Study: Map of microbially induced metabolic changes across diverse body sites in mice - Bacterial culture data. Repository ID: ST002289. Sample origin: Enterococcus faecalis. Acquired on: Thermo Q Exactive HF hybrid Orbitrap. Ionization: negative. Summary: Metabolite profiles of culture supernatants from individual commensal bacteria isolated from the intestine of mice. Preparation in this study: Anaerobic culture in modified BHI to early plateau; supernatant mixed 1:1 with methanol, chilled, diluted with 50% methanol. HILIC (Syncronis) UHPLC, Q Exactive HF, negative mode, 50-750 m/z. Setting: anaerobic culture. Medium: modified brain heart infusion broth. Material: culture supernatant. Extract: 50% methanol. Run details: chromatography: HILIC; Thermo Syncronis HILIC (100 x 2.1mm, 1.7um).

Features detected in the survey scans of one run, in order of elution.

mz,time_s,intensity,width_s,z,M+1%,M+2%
305.113,98,1.8e4,15,-,-,-
229.936,98,1.6e4,17,-,-,-
119.036,98,1.2e4,13,-,-,-
69.009,98,1.2e4,15,-,-,-
165.041,98,1.1e4,14,-,-,-
144.066,98,1.1e5,7,1,6,-
187.941,98,7.8e4,17,-,-,-
136.862,98,5.7e4,17,-,-,-
115.897,98,3.8e4,6,-,-,-
166.053,98,3.7e4,22,-,-,-
155.034,98,2.8e4,8,-,-,-
168.066,98,2.6e4,7,-,-,-
100.926,98,2.1e4,7,-,-,-
246.004,98,1.9e4,12,-,-,-
210.076,98,1.8e4,9,-,-,-
204.069,98,1.8e4,8,-,-,-
269.916,98,1.7e4,5,-,-,-
204.032,98,1.2e4,7,-,-,-
262.038,98,1.1e4,13,-,-,-
325.183,98,1.0e4,9,-,-,-
232.931,99,3.5e4,17,-,-,-
120.996,99,1.7e4,16,-,-,-
137.966,99,1.2e4,36,-,-,-
132.074,100,8.6e4,6,-,-,-
109.933,100,2.0e4,25,-,-,-
225.915,100,1.4e4,5,-,-,-
170.045,100,1.3e4,7,-,-,-
130.032,100,1.2e4,7,-,-,-
157.871,100,1.1e4,7,-,-,-
320.997,100,1.1e4,2,-,-,-
202.107,100,9.1e4,9,1,11,-
146.927,100,4.6e4,9,-,-,-
144.890,100,3.1e4,15,-,-,-
433.101,100,1.7e4,5,-,-,-
216.087,100,1.5e4,12,-,-,-
220.097,100,1.4e4,10,-,-,-
196.060,100,1.3e4,7,-,-,-
345.111,100,1.2e4,5,-,-,-
100.914,101,9.3e4,5,-,-,-
345.020,101,5.2e4,5,1,14,-
196.004,101,3.2e4,5,-,-,-
281.123,101,2.9e4,11,-,-,-
129.016,101,2.8e4,5,-,-,-
301.175,101,2.1e4,14,1,21,-
367.002,101,1.4e4,4,-,-,-
323.012,101,1.3e4,3,-,-,-
169.025,101,1.2e4,17,-,-,-
101.914,101,1.1e4,17,-,-,-
331.095,101,1.0e4,5,-,-,-
257.022,102,4.9e4,6,1,11,-
116.995,102,3.9e4,3,-,-,-
115.897,102,3.6e4,3,-,-,-
94.029,102,3.1e4,5,-,-,-
169.043,102,2.0e4,5,-,-,-
97.029,102,1.6e4,7,-,-,-
279.023,102,1.6e4,5,-,-,-
374.970,102,1.3e4,4,-,-,-
233.065,102,1.1e4,12,-,-,-
100.914,102,6.0e4,4,-,-,-
117.042,102,5.1e4,3,-,-,-
334.844,102,2.4e4,5,-,-,-
332.847,102,2.3e4,5,-,-,-
243.097,102,1.8e4,11,-,-,-
272.931,102,1.1e4,6,-,-,-
83.025,103,4.4e4,3,-,-,-
98.024,103,2.2e4,9,-,-,-
98.949,103,1.5e4,18,-,-,-
312.014,103,1.1e4,5,-,-,-
380.865,104,1.3e4,16,-,-,-
117.009,104,1.3e4,3,-,-,-
100.927,104,1.2e4,7,-,-,-
100.952,104,8.2e4,9,1,11,2
185.006,104,4.7e4,13,-,-,-
115.943,104,3.5e4,7,-,-,-
268.025,104,3.0e4,7,-,-,-
144.955,104,2.6e4,13,-,-,-
100.926,104,2.4e4,7,-,-,-
117.027,104,1.9e4,5,-,-,-
117.029,104,1.2e4,3,-,-,-
100.915,105,6.0e4,7,-,-,-
93.009,105,2.9e4,19,-,-,-
117.029,105,1.6e4,3,-,-,-
117.008,105,1.6e4,5,-,-,-
100.942,105,1.1e4,12,-,-,-
116.995,106,5.0e4,2,-,-,-
83.025,106,3.7e4,3,-,-,-
171.830,106,1.8e4,23,-,-,-
97.931,106,1.2e4,7,-,-,-
155.939,107,2.7e4,25,-,-,-
174.977,107,1.7e4,12,-,-,-
217.944,108,4.6e4,12,1,14,-
288.029,108,4.0e4,13,-,-,-
273.977,108,3.0e4,11,1,15,-
169.834,108,2.8e4,22,-,-,-
281.853,108,2.0e4,9,-,-,-
132.899,108,1.8e4,15,-,-,-
257.946,108,1.7e4,9,-,-,-
279.008,108,1.3e4,9,-,-,-
137.891,108,1.2e4,17,-,-,-
241.883,108,1.2e4,12,-,-,-
100.940,108,1.1e4,3,-,-,-
100.952,108,5.0e4,4,-,-,-
296.966,108,1.2e4,9,-,-,-
169.833,109,6.4e4,23,-,-,-
226.071,109,1.9e4,2,-,-,-
224.016,109,1.6e4,15,-,-,-
184.933,109,1.2e4,22,-,-,-
288.964,109,1.1e4,10,-,-,-
154.974,109,1.0e4,13,-,-,-
117.042,110,9.8e4,3,-,-,-
167.836,110,6.4e4,30,-,-,-
277.859,110,6.1e4,11,1,3,95
135.894,110,4.1e4,15,-,-,-
273.000,110,3.8e4,11,-,-,-
83.025,110,3.6e4,4,-,-,-
227.012,110,2.9e4,7,1,12,-
171.831,110,2.8e4,24,-,-,-
100.012,110,1.3e4,11,-,-,-
226.829,110,1.3e4,18,-,-,-
218.942,110,1.1e4,12,-,-,-
116.995,110,8.9e4,7,1,4,-
117.009,110,1.7e4,9,-,-,-
199.941,110,1.6e4,9,-,-,-
214.949,111,2.2e4,11,-,-,-
139.001,112,4.9e4,15,-,-,-
133.050,112,2.4e4,15,-,-,-
199.058,112,1.8e4,12,-,-,-
226.801,112,1.6e4,31,-,-,-
117.042,112,8.4e4,2,-,-,-
226.071,112,7.4e4,9,1,10,-
271.079,112,3.2e4,11,-,-,-
213.993,112,2.7e4,7,-,-,-
284.930,112,2.6e4,11,-,-,-
115.943,112,2.0e4,3,-,-,-
153.868,112,1.7e4,9,-,-,-
155.865,112,1.1e4,11,-,-,-
328.060,113,6.2e4,6,1,11,-
100.915,113,2.0e4,2,-,-,-
314.045,113,1.3e4,6,-,-,-
312.835,114,3.4e4,16,1,26,-
231.995,114,1.2e4,10,-,-,-
263.149,114,1.1e4,7,-,-,-
100.040,114,4.1e4,11,-,-,-
216.980,114,1.7e4,9,-,-,-
89.008,114,1.6e4,3,-,-,-
89.008,115,3.4e4,3,-,-,-
89.039,115,2.4e4,2,-,-,-
144.029,116,8.3e4,9,-,-,-
89.009,116,7.4e4,2,-,-,-
89.040,116,5.7e4,3,-,-,-
245.982,116,3.5e4,4,-,-,-
271.998,116,2.6e4,5,-,-,-
100.926,116,2.5e4,10,-,-,-
287.014,116,2.1e4,4,-,-,-
125.024,116,1.7e4,16,-,-,-
257.982,116,1.1e4,6,-,-,-
229.032,116,5.7e4,7,1,10,-
328.808,116,1.1e4,9,-,-,-
89.040,117,7.4e4,3,1,8,-
85.999,117,1.6e4,10,-,-,-
89.039,118,4.4e4,3,1,13,-
75.008,118,1.2e4,10,-,-,-
144.066,119,8.0e4,14,-,-,-
221.102,119,1.2e4,8,-,-,-
105.960,120,8.3e4,10,-,-,-
166.058,120,4.4e4,12,1,5,-
527.248,120,3.1e4,20,1,35,-
131.043,120,2.7e4,9,-,-,-
229.028,120,2.5e4,6,-,-,-
188.092,120,1.2e4,10,-,-,-
91.031,120,1.2e4,6,-,-,-
256.936,120,1.2e4,15,-,-,-
89.017,120,4.1e4,4,-,-,-
89.028,120,4.0e4,6,-,-,-
131.099,120,2.7e4,3,-,-,-
89.249,120,1.3e4,5,-,-,-
213.888,120,1.1e4,10,-,-,-
243.084,121,3.2e4,12,-,-,-
179.053,121,1.6e4,9,-,-,-
244.847,121,1.4e4,21,-,-,-
411.879,121,1.2e4,15,-,-,-
88.803,121,1.1e4,15,-,-,-
83.025,122,7.6e4,15,-,-,-
89.017,122,4.5e4,5,-,-,-
89.019,122,4.3e4,5,-,-,-
400.886,122,2.8e4,10,1,24,-
131.043,122,2.5e4,3,-,-,-
372.834,122,1.3e4,60,-,-,-
242.975,122,1.1e4,11,-,-,-
230.102,123,3.4e4,10,-,-,-
211.071,123,1.2e4,13,-,-,-
102.931,123,9.8e4,35,-,-,-
116.928,123,9.1e4,8,-,-,-
89.031,123,5.6e4,4,-,-,-
89.030,123,5.1e4,4,-,-,-
71.013,123,2.9e4,34,-,-,-
357.861,123,1.0e4,20,-,-,-
89.018,124,4.8e4,6,-,-,-
89.029,124,4.6e4,6,-,-,-
234.819,124,3.9e4,53,-,-,-
190.947,124,3.2e4,47,-,-,-
236.816,124,1.3e4,20,-,-,-
240.977,125,2.4e4,58,-,-,-
215.037,125,2.3e4,30,-,-,-
89.249,125,1.7e4,10,-,-,-
147.044,125,1.4e4,13,-,-,-
288.873,125,1.4e4,32,1,31,-
455.905,125,1.2e4,9,-,-,-
253.091,125,1.2e4,7,-,-,-
89.019,125,4.6e4,6,-,-,-
189.952,125,3.4e4,45,-,-,-
227.103,125,3.1e4,15,-,-,-
90.031,125,1.8e4,4,-,-,-
141.019,125,1.1e4,10,-,-,-
100.914,126,2.6e4,8,-,-,-
145.959,126,1.6e4,28,-,-,-
235.819,126,1.3e4,13,-,-,-
89.018,127,4.2e4,5,-,-,-
212.055,127,3.3e4,8,1,13,-
186.954,128,6.1e4,31,-,-,-
170.938,129,1.7e4,27,-,-,-
131.043,129,1.3e4,8,-,-,-
231.047,129,6.8e4,14,-,-,-
155.951,129,6.6e4,25,-,-,-
218.959,129,4.7e4,13,-,-,-
209.066,129,4.3e4,14,1,10,-
239.076,129,4.2e4,17,-,-,-
361.160,129,1.7e4,12,-,-,-
261.058,129,1.3e4,8,-,-,-
244.027,129,1.2e4,10,-,-,-
89.029,130,5.6e4,15,-,-,-
89.017,130,3.9e4,4,-,-,-
101.024,130,3.6e4,13,-,-,-
190.050,130,2.7e4,10,-,-,-
204.050,130,1.7e4,15,-,-,-
187.021,130,1.6e4,10,-,-,-
247.021,130,1.3e4,14,-,-,-
154.050,130,1.3e4,10,-,-,-
100.925,130,1.9e4,16,-,-,-
190.953,130,1.6e4,20,-,-,-
116.928,131,8.2e4,3,-,-,-
100.914,131,1.8e4,3,-,-,-
89.031,132,4.3e4,3,1,5,24
119.058,132,1.9e4,8,-,-,-
87.008,132,6.4e4,18,-,-,-
89.017,132,3.8e4,5,-,-,-
89.019,132,3.8e4,9,-,-,-
100.952,132,2.6e4,11,-,-,-
89.040,133,8.2e4,3,-,-,-
357.165,133,1.8e4,20,-,-,-
119.010,133,1.7e4,13,-,-,-
88.800,134,1.9e4,4,-,-,-
89.249,134,1.8e4,6,-,-,-
89.228,134,1.1e4,26,-,-,-
345.129,134,1.1e4,10,-,-,-
88.803,134,1.1e4,3,-,-,-
89.246,134,1.1e4,20,-,-,-
59.013,136,4.3e4,5,-,-,-
83.025,137,7.6e4,8,-,-,-
325.012,137,1.6e4,12,-,-,-
316.150,137,1.4e4,24,-,-,-
198.863,137,1.4e4,21,-,-,-
473.163,137,1.3e4,10,-,-,-
489.194,137,1.3e4,11,-,-,-
452.213,137,1.3e4,11,-,-,-
226.119,138,1.9e4,26,-,-,-
452.185,138,1.3e4,14,-,-,-
227.094,138,1.1e4,12,-,-,-
275.102,138,1.1e4,15,-,-,-
89.031,138,3.6e4,3,-,-,-
118.004,138,1.7e4,86,-,-,-
89.249,139,2.2e4,4,-,-,-
88.800,139,2.2e4,5,-,-,-
310.103,139,1.2e4,8,-,-,-
353.131,139,1.6e4,15,-,-,-
171.040,139,1.5e4,15,-,-,-
451.181,140,6.1e4,12,-,-,-
467.212,140,5.4e4,12,1,27,-
331.149,140,3.3e4,15,-,-,-
100.952,140,2.0e4,10,-,-,-
293.074,140,1.3e4,14,-,-,-
226.084,140,1.3e4,16,-,-,-
141.019,140,1.1e4,6,-,-,-
412.052,140,1.1e4,11,-,-,-
332.085,140,1.1e4,17,-,-,-
200.858,141,9.8e4,62,-,-,-
89.018,141,6.4e4,7,-,-,-
315.118,141,3.6e4,13,1,15,-
326.134,141,1.8e4,14,-,-,-
301.139,141,1.7e4,24,-,-,-
91.003,141,9.5e4,3,-,-,-
337.100,141,2.6e4,17,1,25,-
259.074,141,2.4e4,17,-,-,-
483.244,141,1.7e4,9,-,-,-
83.025,142,8.5e4,10,-,-,-
116.928,142,8.2e4,3,-,-,-
89.031,142,4.9e4,4,-,-,-
343.891,142,1.5e4,27,-,-,-
89.029,143,5.4e4,10,-,-,-
89.018,143,4.0e4,5,-,-,-
89.017,143,4.2e4,7,-,-,-
90.028,143,2.9e4,4,-,-,-
91.003,144,1.1e5,18,-,-,-
89.030,144,4.1e4,5,-,-,-
89.249,145,1.4e4,2,-,-,-
100.914,145,2.2e4,5,-,-,-
89.031,147,4.5e4,6,-,-,-
88.803,147,1.1e4,15,-,-,-
201.858,148,2.3e4,62,-,-,-
100.952,148,1.7e4,5,-,-,-
343.149,149,6.5e4,16,1,18,-
88.800,149,1.6e4,9,-,-,-
89.249,149,1.4e4,6,-,-,-
89.017,150,3.5e4,5,-,-,-
89.030,151,5.3e4,5,-,-,-
89.031,151,4.3e4,5,-,-,-
89.017,151,4.0e4,5,-,-,-
89.018,152,3.6e4,7,-,-,-
206.081,153,8.7e4,12,-,-,-
89.017,154,3.4e4,3,-,-,-
203.111,154,4.2e4,13,-,-,-
356.861,154,3.4e4,75,-,-,-
116.928,155,8.4e4,18,-,-,-
89.009,156,9.0e4,3,-,-,-
89.018,156,4.3e4,7,-,-,-
131.054,156,1.3e4,14,-,-,-
292.102,156,1.3e4,34,-,-,-
88.800,156,1.2e4,7,-,-,-
89.249,156,1.1e4,7,-,-,-
192.066,157,7.8e4,21,-,-,-
100.914,157,2.0e4,13,-,-,-
89.031,158,4.3e4,3,-,-,-
287.123,158,2.5e4,18,1,19,-
100.926,158,1.5e4,5,-,-,-
317.134,158,1.2e4,18,-,-,-
83.025,159,8.6e4,15,-,-,-
88.040,160,6.1e4,11,1,10,-
69.009,160,1.0e4,9,-,-,-
89.018,161,3.1e4,7,-,-,-
89.020,161,3.1e4,5,-,-,-
228.106,161,2.9e4,19,-,-,-
100.952,161,1.8e4,5,-,-,-
89.019,162,3.6e4,7,-,-,-
116.928,163,8.2e4,7,-,-,-
229.118,163,1.2e4,19,-,-,-
89.019,164,4.2e4,3,-,-,-
89.017,164,3.2e4,3,-,-,-
88.800,164,1.3e4,6,-,-,-
193.069,164,1.1e4,17,-,-,-
89.031,164,3.1e4,8,-,-,-
89.019,165,3.9e4,7,-,-,-
100.914,165,1.8e4,13,-,-,-
325.112,165,1.2e4,16,-,-,-
105.960,166,1.0e5,50,-,-,-
117.055,166,8.0e4,18,-,-,-
100.925,166,1.9e4,18,-,-,-
89.017,166,3.9e4,3,-,-,-
83.025,167,8.6e4,3,-,-,-
112.040,167,5.6e4,11,-,-,-
100.914,167,1.5e4,12,-,-,-
89.031,168,3.2e4,9,-,-,-
88.800,169,1.1e4,9,-,-,-
161.045,169,2.1e4,20,-,-,-
91.003,171,9.7e4,8,-,-,-
116.928,171,8.3e4,5,-,-,-
89.017,171,3.5e4,3,-,-,-
216.087,171,2.9e4,12,-,-,-
197.056,171,8.3e4,18,1,8,-
89.039,171,8.3e4,4,-,-,-
89.030,172,4.7e4,15,-,-,-
89.031,172,3.5e4,3,-,-,-
155.873,172,2.3e4,31,-,-,-
96.960,172,1.3e4,55,-,-,-
229.036,172,1.2e4,12,-,-,-
89.019,173,3.4e4,5,-,-,-
182.027,173,1.0e4,8,-,-,-
176.038,174,7.3e4,14,-,-,-
198.022,174,1.8e4,11,-,-,-
259.074,175,1.1e5,21,1,10,5
116.035,175,3.5e4,21,-,-,-
89.018,175,3.4e4,3,-,-,-
90.028,175,2.3e4,10,-,-,-
244.027,175,1.8e4,14,-,-,-
137.024,175,1.3e4,21,-,-,-
85.999,175,2.0e4,28,-,-,-
313.048,175,1.2e4,12,-,-,-
89.017,176,3.3e4,3,-,-,-
88.800,177,1.2e4,6,-,-,-
89.249,177,1.1e4,14,-,-,-
89.008,179,1.1e5,3,-,-,-
91.003,179,9.3e4,7,-,-,-
188.055,179,6.0e4,20,1,10,-
89.018,179,3.9e4,3,-,-,-
89.030,179,3.4e4,6,-,-,-
89.019,181,3.6e4,11,-,-,-
100.926,181,1.9e4,18,-,-,-
89.040,182,9.4e4,4,-,-,-
105.989,182,9.3e4,57,-,-,-
89.031,182,3.1e4,15,-,-,-
89.018,182,2.6e4,8,-,-,-
